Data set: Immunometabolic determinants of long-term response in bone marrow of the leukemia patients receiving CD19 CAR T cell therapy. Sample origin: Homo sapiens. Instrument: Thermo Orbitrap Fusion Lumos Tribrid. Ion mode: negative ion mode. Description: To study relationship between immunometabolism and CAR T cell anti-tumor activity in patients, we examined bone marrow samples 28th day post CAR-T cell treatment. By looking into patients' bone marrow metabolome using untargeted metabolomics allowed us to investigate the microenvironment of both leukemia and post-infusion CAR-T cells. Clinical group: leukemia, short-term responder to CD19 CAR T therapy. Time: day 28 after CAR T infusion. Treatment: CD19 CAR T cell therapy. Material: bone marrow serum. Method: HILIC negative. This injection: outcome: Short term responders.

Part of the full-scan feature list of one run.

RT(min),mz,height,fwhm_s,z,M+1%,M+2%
6.38,235.0451,7.9e4,5,-,-,-
6.39,146.9830,9.0e4,10,-,-,-
6.39,194.9939,8.8e4,5,-,-,-
6.39,244.0939,7.6e4,3,-,-,-
6.39,129.9945,7.4e4,9,-,-,-
6.40,134.8977,3.5e5,13,1,8,40
6.40,376.2261,1.7e5,4,1,19,-
6.40,194.0459,1.1e5,8,-,-,-
6.40,206.0458,9.9e4,3,-,-,-
6.41,171.0275,1.7e5,8,-,-,-
6.41,171.8887,7.9e4,15,-,-,-
6.42,256.0594,1.2e6,6,1,8,31
6.42,263.6282,9.3e5,2,2,27,-
6.42,550.2467,4.1e5,3,-,-,-
6.42,115.0036,1.7e5,29,-,-,-
6.42,216.8538,1.5e5,18,-,-,-
6.42,227.1038,1.3e5,3,-,-,-
6.42,530.2682,8.7e4,3,-,-,-
6.42,127.9481,7.6e4,7,-,-,-
6.43,258.0749,6.5e5,4,1,8,36
6.43,230.9969,3.5e5,4,1,8,-
6.43,257.1395,7.6e4,5,-,-,-
6.44,92.9282,1.1e6,2,-,-,-
6.44,153.8686,2.9e5,6,-,-,-
6.44,511.2918,2.0e5,5,1,40,-
6.44,222.0984,1.3e5,3,-,-,-
6.44,87.0200,9.3e4,5,-,-,-
6.45,236.9529,2.5e5,7,-,-,-
6.45,263.8894,1.6e5,9,-,-,-
6.46,119.9469,3.2e5,24,-,-,-
6.46,261.8924,2.7e5,9,-,-,-
6.46,114.9341,2.4e5,26,-,-,-
6.46,161.9137,1.5e5,9,-,-,-
6.46,98.9719,1.2e5,6,-,-,-
6.46,118.9269,1.2e5,26,-,-,-
6.46,174.8871,9.6e4,8,-,-,-
6.47,171.9469,3.2e5,8,-,-,-
6.47,121.9440,1.0e5,24,-,-,-
6.48,318.0287,2.8e5,3,-,-,-
6.48,256.0770,8.1e4,3,-,-,-
6.49,254.0801,2.3e5,3,-,-,-
6.49,281.0991,1.6e5,3,-,-,-
6.49,134.8913,1.1e5,14,-,-,-
6.50,155.0098,1.5e5,4,-,-,-
6.50,195.9058,1.4e5,12,-,-,-
6.50,111.0200,1.4e5,4,-,-,-
6.51,130.0509,1.3e6,3,1,5,-
6.51,194.9059,1.0e6,13,-,-,-
6.51,88.0405,4.3e5,3,-,-,-
6.51,132.9235,1.2e5,8,-,-,-
6.51,250.9816,1.0e5,8,-,-,-
6.51,261.0074,8.6e4,4,-,-,-
6.51,101.9337,8.5e4,5,-,-,-
6.51,268.8010,7.9e4,12,-,-,-
6.52,115.9207,2.3e5,7,-,-,-
6.52,169.0981,1.6e5,4,-,-,-
6.52,133.0506,1.4e5,4,-,-,-
6.52,223.0337,1.3e5,6,-,-,-
6.52,198.1135,1.1e5,4,-,-,-
6.52,156.9446,8.5e4,17,-,-,-
6.52,142.9441,7.9e4,8,-,-,-
6.52,318.9999,7.6e4,4,-,-,-
6.53,148.0485,7.8e5,5,1,9,-
6.53,100.9336,7.6e5,5,-,-,-
6.53,147.0451,5.5e5,5,-,-,-
6.53,129.0193,4.6e5,5,-,-,-
6.53,191.0197,4.0e5,8,-,-,-
6.53,257.9837,3.8e5,8,1,13,-
6.53,261.0411,3.4e5,4,1,10,35
6.53,247.0782,3.0e5,6,-,-,-
6.53,246.0748,1.9e5,6,-,-,-
6.53,244.0827,1.2e5,8,-,-,-
6.53,222.0303,1.1e5,5,-,-,-
6.53,116.0505,1.0e5,3,-,-,-
6.53,277.0151,9.3e4,4,-,-,-
6.53,539.2506,9.0e4,2,-,-,-
6.53,352.1363,8.0e4,3,-,-,-
6.53,147.0299,7.9e4,8,-,-,-
6.53,394.0555,7.4e4,6,-,-,-
6.53,227.9732,7.1e4,11,-,-,-
6.53,178.2966,7.0e4,4,-,-,-
6.54,288.9657,2.9e5,4,1,13,-
6.54,99.0087,1.8e5,5,-,-,-
6.54,174.0169,1.1e5,4,-,-,-
6.54,285.0857,1.1e5,4,-,-,-
6.55,314.9938,3.3e5,3,-,-,-
6.55,279.0168,3.3e5,3,-,-,-
6.55,181.0190,2.5e5,3,-,-,-
6.55,356.9605,2.1e5,3,-,-,-
6.55,245.9837,1.2e5,14,-,-,-
6.55,316.9906,1.1e5,3,-,-,-
6.55,336.9751,1.0e5,3,-,-,-
6.55,289.9925,8.9e4,21,-,-,-
6.55,330.9679,8.0e4,3,-,-,-
6.55,342.0128,8.0e4,3,-,-,-
6.56,159.9393,1.7e5,13,1,13,-
6.56,201.9575,9.9e4,6,-,-,-
6.56,174.9340,9.2e4,13,-,-,-
6.56,98.0247,3.1e5,11,-,-,-
6.56,216.0876,1.2e5,5,-,-,-
